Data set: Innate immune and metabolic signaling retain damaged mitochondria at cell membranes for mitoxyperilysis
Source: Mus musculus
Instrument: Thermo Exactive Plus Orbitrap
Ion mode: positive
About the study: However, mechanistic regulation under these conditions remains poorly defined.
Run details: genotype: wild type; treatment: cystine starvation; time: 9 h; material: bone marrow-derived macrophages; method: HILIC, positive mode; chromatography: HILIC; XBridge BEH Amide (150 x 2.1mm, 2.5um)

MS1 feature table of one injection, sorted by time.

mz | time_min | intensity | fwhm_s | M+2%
341.0429 | 17.08 | 7.6e5 | 9 | -
316.0013 | 17.08 | 6.8e5 | 9 | -
562.0102 | 17.08 | 5.8e5 | 11 | -
644.0124 | 17.08 | 5.6e5 | 9 | -
398.0041 | 17.08 | 4.9e5 | 9 | -
265.0762 | 17.08 | 4.6e5 | 9 | -
90.0548 | 17.08 | 4.5e5 | 11 | -
432.0041 | 17.08 | 3.8e5 | 11 | -
866.5169 | 17.08 | 3.2e5 | 9 | -
503.0530 | 17.08 | 2.7e5 | 9 | -
113.9635 | 17.08 | 2.5e5 | 16 | -
294.1803 | 17.11 | 3.1e6 | 7 | -
337.1447 | 17.11 | 1.3e6 | 11 | -
316.1621 | 17.11 | 1.2e6 | 9 | -
209.1145 | 17.11 | 7.9e5 | 169 | -
269.1130 | 17.11 | 7.5e5 | 54 | -
702.5107 | 17.11 | 4.1e5 | 11 | -
209.0780 | 17.11 | 2.5e5 | 16 | -
189.1343 | 17.15 | 1.2e6 | 9 | -
338.1442 | 17.15 | 9.5e5 | 9 | -
666.1555 | 17.15 | 6.8e5 | 9 | -
420.1471 | 17.15 | 6.6e5 | 11 | -
872.4954 | 17.15 | 6.2e5 | 18 | -
502.1504 | 17.15 | 5.7e5 | 9 | -
455.3120 | 17.15 | 4.6e5 | 133 | -
748.1560 | 17.15 | 3.8e5 | 9 | -
217.0613 | 17.15 | 3.7e5 | 9 | -
162.1122 | 17.19 | 2.1e6 | 13 | -
266.0968 | 17.19 | 2.0e6 | 11 | -
125.0208 | 17.19 | 1.2e6 | 11 | -
518.0143 | 17.19 | 7.8e5 | 169 | -
195.0989 | 17.19 | 3.7e5 | 65 | -
759.9767 | 17.19 | 3.0e5 | 34 | -
186.9285 | 17.19 | 2.7e5 | 22 | -
211.1162 | 17.19 | 2.4e5 | 11 | -
523.9653 | 17.19 | 2.3e5 | 25 | -
441.2964 | 17.22 | 1.8e6 | 184 | -
679.5125 | 17.22 | 1.6e6 | 54 | -
666.9868 | 17.22 | 7.5e5 | 27 | -
199.0687 | 17.22 | 5.0e5 | 11 | -
846.0239 | 17.22 | 5.0e5 | 38 | -
636.9735 | 17.22 | 4.7e5 | 20 | -
499.9826 | 17.22 | 3.0e5 | 22 | -
84.1234 | 17.22 | 2.9e5 | 22 | -
554.9710 | 17.22 | 2.4e5 | 11 | -
827.9929 | 17.22 | 2.4e5 | 18 | -
154.9771 | 17.22 | 2.2e5 | 11 | -
283.0689 | 17.26 | 2.4e6 | 9 | -
183.0738 | 17.26 | 1.9e6 | 14 | -
303.0530 | 17.26 | 1.6e6 | 9 | -
221.0503 | 17.26 | 1.4e6 | 9 | -
365.0719 | 17.26 | 1.1e6 | 11 | -
638.5114 | 17.26 | 9.3e5 | 27 | -
447.0750 | 17.26 | 9.2e5 | 11 | -
549.0624 | 17.26 | 8.9e5 | 9 | -
162.0248 | 17.26 | 8.3e5 | 11 | -
611.0800 | 17.26 | 7.7e5 | 11 | -
631.0640 | 17.26 | 7.3e5 | 11 | -
746.9989 | 17.26 | 7.2e5 | 45 | -
885.5215 | 17.26 | 6.7e5 | 14 | -
467.0589 | 17.26 | 6.1e5 | 9 | -
385.0557 | 17.26 | 5.9e5 | 9 | -
572.0391 | 17.26 | 4.5e5 | 9 | -
737.9733 | 17.26 | 4.0e5 | 18 | -
184.1023 | 17.26 | 3.8e5 | 20 | -
490.0364 | 17.26 | 3.8e5 | 11 | -
244.0274 | 17.26 | 3.2e5 | 7 | -
313.0737 | 17.26 | 3.2e5 | 31 | -
187.0621 | 17.26 | 2.9e5 | 72 | -
559.0823 | 17.26 | 2.7e5 | 14 | -
501.9949 | 17.26 | 2.6e5 | 20 | -
333.0634 | 17.30 | 2.6e6 | 7 | -
251.0607 | 17.30 | 1.7e6 | 7 | -
579.0724 | 17.30 | 8.3e5 | 7 | -
326.0300 | 17.30 | 6.7e5 | 11 | -
661.0742 | 17.30 | 6.5e5 | 9 | -
743.0775 | 17.30 | 4.6e5 | 9 | -
667.5289 | 17.30 | 3.0e5 | 14 | -
199.0063 | 17.30 | 2.7e5 | 14 | -
738.0486 | 17.34 | 2.7e6 | 20 | -
246.0318 | 17.34 | 2.1e6 | 25 | -
107.0701 | 17.34 | 1.3e6 | 14 | -
831.5339 | 17.34 | 1.3e6 | 18 | -
871.9938 | 17.34 | 9.3e5 | 40 | -
749.5302 | 17.34 | 8.6e5 | 20 | -
708.5292 | 17.34 | 6.3e5 | 16 | -
255.1446 | 17.34 | 4.8e5 | 9 | -
832.0358 | 17.34 | 4.8e5 | 16 | -
304.1005 | 17.34 | 3.6e5 | 9 | -
877.0098 | 17.34 | 3.5e5 | 32 | -
279.9697 | 17.34 | 3.5e5 | 11 | -
166.0836 | 17.34 | 3.0e5 | 9 | -
597.5108 | 17.34 | 3.0e5 | 25 | -
633.0802 | 17.34 | 2.9e5 | 11 | -
301.1401 | 17.34 | 2.5e5 | 18 | -
205.0556 | 17.38 | 3.2e6 | 9 | -
820.0511 | 17.38 | 2.2e6 | 18 | -
287.0581 | 17.38 | 1.9e6 | 7 | -
369.0610 | 17.38 | 1.7e6 | 7 | -
615.0690 | 17.38 | 1.6e6 | 7 | -
533.0675 | 17.38 | 1.4e6 | 7 | -
451.0642 | 17.38 | 9.2e5 | 7 | -
269.1143 | 17.38 | 7.1e5 | 49 | -
173.0295 | 17.38 | 6.4e5 | 9 | -
387.0715 | 17.38 | 6.0e5 | 14 | -
105.0204 | 17.38 | 4.6e5 | 83 | -
271.1871 | 17.38 | 3.1e5 | 63 | -
349.0470 | 17.38 | 3.0e5 | 7 | -
395.0764 | 17.38 | 2.8e5 | 7 | -
84.1234 | 17.38 | 2.7e5 | 14 | -
872.0424 | 17.41 | 1.9e6 | 11 | -
245.0626 | 17.41 | 1.2e6 | 23 | -
488.1341 | 17.41 | 1.2e6 | 9 | -
322.1863 | 17.41 | 1.1e6 | 11 | -
790.5318 | 17.41 | 9.3e5 | 23 | -
374.0898 | 17.41 | 8.6e5 | 9 | -
775.5263 | 17.41 | 8.5e5 | 9 | -
734.5259 | 17.41 | 7.4e5 | 11 | -
898.5306 | 17.41 | 6.4e5 | 18 | -
240.0948 | 17.41 | 6.3e5 | 7 | -
344.1684 | 17.41 | 6.2e5 | 11 | -
422.1048 | 17.41 | 6.0e5 | 9 | -
366.1502 | 17.41 | 5.2e5 | 11 | -
652.5236 | 17.41 | 3.7e5 | 9 | -
337.0349 | 17.41 | 3.4e5 | 11 | -
721.5159 | 17.41 | 3.2e5 | 11 | -
666.0003 | 17.41 | 2.7e5 | 11 | -
309.2027 | 17.41 | 2.6e5 | 13 | -
216.0215 | 17.45 | 2.6e6 | 11 | -
790.0400 | 17.45 | 2.6e6 | 11 | -
357.0610 | 17.45 | 1.2e6 | 11 | -
235.0658 | 17.45 | 1.1e6 | 9 | -
816.5284 | 17.45 | 8.7e5 | 20 | -
857.5286 | 17.45 | 6.9e5 | 11 | -
327.0505 | 17.45 | 6.7e5 | 9 | -
559.0433 | 17.45 | 6.7e5 | 9 | -
168.0993 | 17.45 | 6.2e5 | 11 | -
693.5241 | 17.45 | 5.6e5 | 9 | -
873.0357 | 17.45 | 5.3e5 | 23 | -
603.0698 | 17.45 | 5.3e5 | 11 | -
448.1533 | 17.45 | 5.2e5 | 11 | -
477.0411 | 17.45 | 4.6e5 | 7 | -
146.1174 | 17.45 | 3.8e5 | 13 | -
90.0548 | 17.45 | 3.6e5 | 11 | -
899.0314 | 17.45 | 3.3e5 | 11 | -
239.1611 | 17.45 | 3.2e5 | 16 | -
735.0261 | 17.45 | 3.2e5 | 16 | -
417.9796 | 17.45 | 3.0e5 | 20 | -
425.0486 | 17.45 | 2.8e5 | 11 | -
439.0641 | 17.45 | 2.8e5 | 9 | -
275.0583 | 17.45 | 2.8e5 | 11 | -
202.0060 | 17.49 | 1.9e6 | 14 | -
891.5233 | 17.49 | 1.9e6 | 14 | -
768.5187 | 17.49 | 1.6e6 | 14 | -
727.5181 | 17.49 | 1.5e6 | 11 | -
810.0225 | 17.49 | 8.0e5 | 11 | -
313.0349 | 17.49 | 7.9e5 | 9 | -
686.5160 | 17.49 | 7.7e5 | 16 | -
343.0454 | 17.49 | 7.3e5 | 13 | -
105.0210 | 17.49 | 4.2e5 | 9 | -
104.9643 | 17.49 | 4.0e5 | 16 | -
463.0254 | 17.49 | 3.7e5 | 9 | -
589.0544 | 17.49 | 3.5e5 | 7 | -
129.0520 | 17.49 | 3.2e5 | 25 | -
268.9510 | 17.49 | 3.0e5 | 43 | -
824.0318 | 17.49 | 2.9e5 | 18 | -
305.0830 | 17.49 | 2.8e5 | 16 | -
858.0271 | 17.52 | 3.1e6 | 14 | 6
809.5209 | 17.52 | 2.0e6 | 14 | -
850.5212 | 17.52 | 1.4e6 | 14 | -
299.0192 | 17.52 | 7.3e5 | 9 | -
892.0251 | 17.52 | 6.7e5 | 14 | -
645.5152 | 17.52 | 5.3e5 | 11 | -
791.0335 | 17.52 | 4.4e5 | 25 | -
545.0279 | 17.52 | 4.3e5 | 9 | -
507.0519 | 17.52 | 3.5e5 | 11 | -
671.0573 | 17.52 | 2.2e5 | 9 | -
289.0376 | 17.56 | 8.6e5 | 9 | -
207.0349 | 17.56 | 8.6e5 | 9 | -
769.0204 | 17.56 | 6.6e5 | 14 | -
535.0467 | 17.56 | 6.2e5 | 9 | -
371.0403 | 17.56 | 5.9e5 | 9 | -
803.5189 | 17.56 | 5.3e5 | 36 | -
312.0397 | 17.56 | 4.8e5 | 14 | -
263.0733 | 17.56 | 3.4e5 | 9 | -
453.0436 | 17.56 | 3.2e5 | 11 | -
476.0458 | 17.56 | 2.7e5 | 11 | -
639.0129 | 17.56 | 2.5e5 | 25 | -
338.1811 | 17.60 | 4.8e5 | 11 | -
456.0389 | 17.64 | 3.2e6 | 9 | -
319.0478 | 17.64 | 2.3e6 | 9 | -
620.0435 | 17.64 | 2.2e6 | 11 | -
538.0423 | 17.64 | 2.0e6 | 9 | -
642.0261 | 17.64 | 1.7e6 | 11 | -
273.0426 | 17.64 | 1.7e6 | 11 | -
237.0452 | 17.64 | 1.7e6 | 7 | -
330.0719 | 17.64 | 1.3e6 | 11 | -
824.5237 | 17.64 | 1.0e6 | 7 | -
702.0460 | 17.64 | 9.9e5 | 11 | -
565.0567 | 17.64 | 9.0e5 | 7 | -
815.5207 | 17.64 | 8.0e5 | 9 | -
401.0507 | 17.64 | 7.9e5 | 7 | -
870.0270 | 17.64 | 7.7e5 | 9 | -
414.1688 | 17.64 | 7.6e5 | 22 | -
742.5213 | 17.64 | 7.5e5 | 11 | -
784.0485 | 17.64 | 6.8e5 | 9 | -
91.6219 | 17.64 | 5.6e5 | 38 | -
888.0337 | 17.64 | 4.9e5 | 11 | -
478.0208 | 17.64 | 4.9e5 | 7 | -
139.0977 | 17.64 | 4.7e5 | 13 | -
619.5169 | 17.64 | 4.7e5 | 9 | -
283.0688 | 17.64 | 4.7e5 | 11 | -
494.9730 | 17.64 | 4.6e5 | 25 | -
668.9946 | 17.64 | 4.3e5 | 11 | -
729.0604 | 17.64 | 3.9e5 | 9 | -
750.9959 | 17.64 | 3.7e5 | 16 | -
825.0253 | 17.64 | 3.6e5 | 9 | -
255.9855 | 17.64 | 2.2e5 | 56 | -
192.0240 | 17.68 | 3.3e6 | 9 | -
542.0179 | 17.68 | 3.0e6 | 9 | -
460.0144 | 17.68 | 2.5e6 | 9 | -
288.2021 | 17.68 | 2.1e6 | 18 | -
378.0111 | 17.68 | 2.0e6 | 9 | -
624.0195 | 17.68 | 1.7e6 | 9 | -
706.0217 | 17.68 | 1.4e6 | 9 | -
788.0245 | 17.68 | 1.2e6 | 9 | -
332.1657 | 17.68 | 1.2e6 | 18 | -
310.1839 | 17.68 | 1.1e6 | 18 | -
278.0714 | 17.68 | 9.3e5 | 11 | -
360.0742 | 17.68 | 7.3e5 | 11 | -
442.0775 | 17.68 | 7.3e5 | 13 | -
783.5223 | 17.68 | 7.2e5 | 11 | -
496.1724 | 17.68 | 7.0e5 | 16 | -
806.0307 | 17.68 | 6.8e5 | 9 | -
774.5188 | 17.68 | 6.3e5 | 11 | -
660.1771 | 17.68 | 6.2e5 | 9 | -
733.5176 | 17.68 | 5.5e5 | 9 | -
606.0838 | 17.68 | 5.0e5 | 11 | -
578.1746 | 17.68 | 3.4e5 | 18 | -
627.9934 | 17.68 | 3.2e5 | 25 | -
876.5157 | 17.68 | 3.0e5 | 9 | -
822.9828 | 17.68 | 3.0e5 | 22 | -
742.1793 | 17.68 | 2.8e5 | 9 | -
710.4978 | 17.68 | 2.6e5 | 16 | -
524.0811 | 17.71 | 4.0e5 | 16 | -
791.9975 | 17.71 | 3.6e5 | 22 | -
586.9920 | 17.71 | 3.5e5 | 13 | -
421.1310 | 17.71 | 3.3e5 | 9 | -
187.0630 | 17.71 | 2.5e5 | 25 | -
619.1956 | 17.75 | 2.8e6 | 9 | -
384.0760 | 17.75 | 2.0e6 | 11 | -
772.1070 | 17.75 | 1.6e6 | 11 | -
86.0963 | 17.75 | 1.0e6 | 9 | -
466.0790 | 17.75 | 9.7e5 | 9 | -
807.5621 | 17.75 | 8.2e5 | 7 | -
281.0883 | 17.75 | 7.3e5 | 9 | -
725.5594 | 17.75 | 6.7e5 | 11 | -
268.8823 | 17.75 | 6.5e5 | 13 | -
280.9765 | 17.75 | 6.3e5 | 9 | -
256.0898 | 17.75 | 5.8e5 | 13 | -
620.0303 | 17.75 | 3.4e5 | 27 | -
530.9810 | 17.75 | 2.8e5 | 49 | -
221.0181 | 17.79 | 3.3e6 | 11 | -
548.0828 | 17.79 | 1.1e6 | 9 | -
766.5598 | 17.79 | 9.2e5 | 9 | -
448.1421 | 17.79 | 9.0e5 | 9 | -
683.0557 | 17.79 | 8.9e5 | 22 | -
847.0612 | 17.79 | 5.5e5 | 13 | -
684.5576 | 17.79 | 5.2e5 | 7 | -
722.0352 | 17.79 | 3.2e5 | 11 | -
467.1192 | 17.79 | 2.9e5 | 9 | -
636.9960 | 17.79 | 2.6e5 | 13 | -
292.0193 | 17.79 | 2.6e5 | 25 | -
105.0034 | 17.79 | 2.3e5 | 25 | -
601.0545 | 17.82 | 2.6e6 | 16 | -
519.0519 | 17.82 | 2.1e6 | 16 | -
445.1216 | 17.82 | 1.8e6 | 9 | -
423.1398 | 17.82 | 1.7e6 | 9 | -
169.0582 | 17.82 | 1.5e6 | 13 | -
609.1274 | 17.82 | 1.0e6 | 9 | -
390.9879 | 17.82 | 9.4e5 | 25 | -
549.1072 | 17.82 | 9.1e5 | 9 | -
713.1110 | 17.82 | 7.6e5 | 9 | -
765.0580 | 17.82 | 7.2e5 | 22 | -
527.1249 | 17.82 | 6.9e5 | 11 | -
467.1039 | 17.82 | 6.8e5 | 9 | -
631.1089 | 17.82 | 6.4e5 | 9 | -
472.9911 | 17.82 | 6.1e5 | 22 | -
709.9960 | 17.82 | 5.7e5 | 20 | -
213.0219 | 17.82 | 5.5e5 | 16 | -
795.1134 | 17.82 | 5.4e5 | 13 | -
740.9805 | 17.82 | 4.7e5 | 27 | -
626.0226 | 17.82 | 4.7e5 | 7 | -
576.9757 | 17.82 | 4.4e5 | 25 | -
496.0183 | 17.82 | 4.3e5 | 18 | -
658.9783 | 17.82 | 4.3e5 | 27 | -
151.0477 | 17.82 | 3.8e5 | 9 | -
278.1528 | 17.82 | 3.2e5 | 11 | -
393.0171 | 17.82 | 2.9e5 | 11 | -
188.0349 | 17.82 | 2.8e5 | 20 | -
554.9937 | 17.82 | 2.6e5 | 25 | -
437.0485 | 17.86 | 1.6e6 | 16 | -
369.0057 | 17.86 | 7.5e5 | 27 | -
414.0151 | 17.86 | 6.1e5 | 16 | -
374.0222 | 17.86 | 5.7e5 | 16 | -
295.0245 | 17.86 | 4.7e5 | 9 | -
578.0213 | 17.86 | 4.0e5 | 18 | -
130.0498 | 17.86 | 3.7e5 | 11 | -
185.1813 | 17.86 | 3.4e5 | 25 | -
294.1803 | 17.86 | 3.2e5 | 9 | -
299.0581 | 17.86 | 2.9e5 | 18 | -
660.0237 | 17.86 | 2.9e5 | 20 | -
414.9991 | 17.86 | 2.6e5 | 9 | -
801.9737 | 17.90 | 3.1e6 | 49 | -
842.9746 | 17.90 | 2.6e6 | 31 | -
597.4693 | 17.90 | 2.4e6 | 29 | -
199.9904 | 17.90 | 1.8e6 | 9 | -
281.9928 | 17.90 | 1.4e6 | 11 | -
515.4669 | 17.90 | 1.3e6 | 54 | -
473.9634 | 17.90 | 1.3e6 | 29 | -
178.0085 | 17.90 | 1.1e6 | 9 | -
656.9467 | 17.90 | 8.6e5 | 27 | -
445.9989 | 17.90 | 8.3e5 | 9 | -
883.9351 | 17.90 | 7.4e5 | 18 | -
528.0021 | 17.90 | 7.4e5 | 11 | -
719.9292 | 17.90 | 7.4e5 | 18 | -
210.0168 | 17.90 | 7.2e5 | 22 | -
363.9957 | 17.90 | 7.0e5 | 11 | -
610.0036 | 17.90 | 6.5e5 | 9 | -
801.9324 | 17.90 | 6.2e5 | 20 | -
124.9373 | 17.90 | 5.9e5 | 22 | -
470.8761 | 17.90 | 5.7e5 | 7 | -
392.0330 | 17.90 | 5.5e5 | 20 | -
774.0091 | 17.90 | 5.3e5 | 7 | -
637.9264 | 17.90 | 5.1e5 | 31 | -
692.0062 | 17.90 | 5.1e5 | 11 | -
473.9216 | 17.90 | 4.9e5 | 13 | -
716.8835 | 17.90 | 4.3e5 | 13 | -
284.8882 | 17.90 | 4.1e5 | 13 | -
634.8812 | 17.90 | 3.6e5 | 18 | -
306.8698 | 17.90 | 3.3e5 | 16 | -
843.4336 | 17.90 | 2.9e5 | 22 | -
347.0240 | 17.90 | 2.7e5 | 20 | -
684.0585 | 17.90 | 2.5e5 | 11 | -
842.9328 | 17.94 | 3.1e6 | 31 | -
410.9381 | 17.94 | 2.2e6 | 27 | -
679.4707 | 17.94 | 1.9e6 | 31 | -
638.4701 | 17.94 | 1.8e6 | 54 | -
221.0504 | 17.94 | 1.5e6 | 9 | -
303.0530 | 17.94 | 1.2e6 | 9 | -
674.0312 | 17.94 | 9.8e5 | 11 | -
385.0558 | 17.94 | 9.4e5 | 9 | -
274.9897 | 17.94 | 9.1e5 | 9 | -
728.5141 | 17.94 | 8.3e5 | 9 | -
555.9244 | 17.94 | 7.8e5 | 18 | -
296.9715 | 17.94 | 6.5e5 | 11 | -
542.9811 | 17.94 | 5.5e5 | 9 | -
378.9743 | 17.94 | 5.2e5 | 13 | -
810.5164 | 17.94 | 5.2e5 | 9 | -
388.8728 | 17.94 | 4.7e5 | 18 | -
460.9773 | 17.94 | 4.7e5 | 11 | -
742.4815 | 17.94 | 4.5e5 | 18 | -
537.4762 | 17.94 | 3.5e5 | 11 | -
166.9341 | 17.94 | 3.2e5 | 9 | -
456.0256 | 17.94 | 3.0e5 | 11 | -
366.8908 | 17.94 | 2.6e5 | 11 | -
262.9061 | 17.94 | 2.4e5 | 11 | -
232.0163 | 17.97 | 1.6e6 | 16 | -
168.0992 | 17.97 | 1.6e6 | 9 | -
761.4729 | 17.97 | 1.5e6 | 40 | -
146.1174 | 17.97 | 1.2e6 | 9 | -
687.5124 | 17.97 | 6.9e5 | 7 | -
646.5112 | 17.97 | 6.2e5 | 9 | -
660.4788 | 17.97 | 5.8e5 | 18 | -
701.4794 | 17.97 | 4.7e5 | 22 | -
291.9538 | 17.97 | 4.4e5 | 11 | -
783.4824 | 17.97 | 3.8e5 | 18 | -
159.9955 | 17.97 | 3.6e5 | 9 | -
62.9817 | 17.97 | 2.7e5 | 13 | -
865.4844 | 17.97 | 2.4e5 | 9 | -
642.0300 | 18.01 | 3.2e6 | 16 | -
724.0325 | 18.01 | 2.4e6 | 16 | -
806.0352 | 18.01 | 2.0e6 | 13 | -
262.0766 | 18.01 | 1.4e6 | 9 | -
888.0376 | 18.01 | 1.3e6 | 13 | -
802.4753 | 18.01 | 1.3e6 | 29 | -
619.4776 | 18.01 | 9.0e5 | 11 | -
550.1694 | 18.01 | 7.3e5 | 18 | -
783.5238 | 18.01 | 7.1e5 | 16 | -
578.4768 | 18.01 | 6.9e5 | 11 | -
865.5262 | 18.01 | 6.7e5 | 11 | -
106.0497 | 18.01 | 6.5e5 | 16 | -
104.9637 | 18.01 | 4.2e5 | 31 | -
552.8796 | 18.01 | 3.9e5 | 20 | -
373.9564 | 18.01 | 3.3e5 | 16 | -
660.5207 | 18.01 | 3.0e5 | 7 | -
293.0713 | 18.01 | 2.6e5 | 9 | -
315.0529 | 18.01 | 2.5e5 | 9 | -
670.0405 | 18.05 | 3.3e6 | 9 | -
260.1961 | 18.05 | 3.2e6 | 13 | -
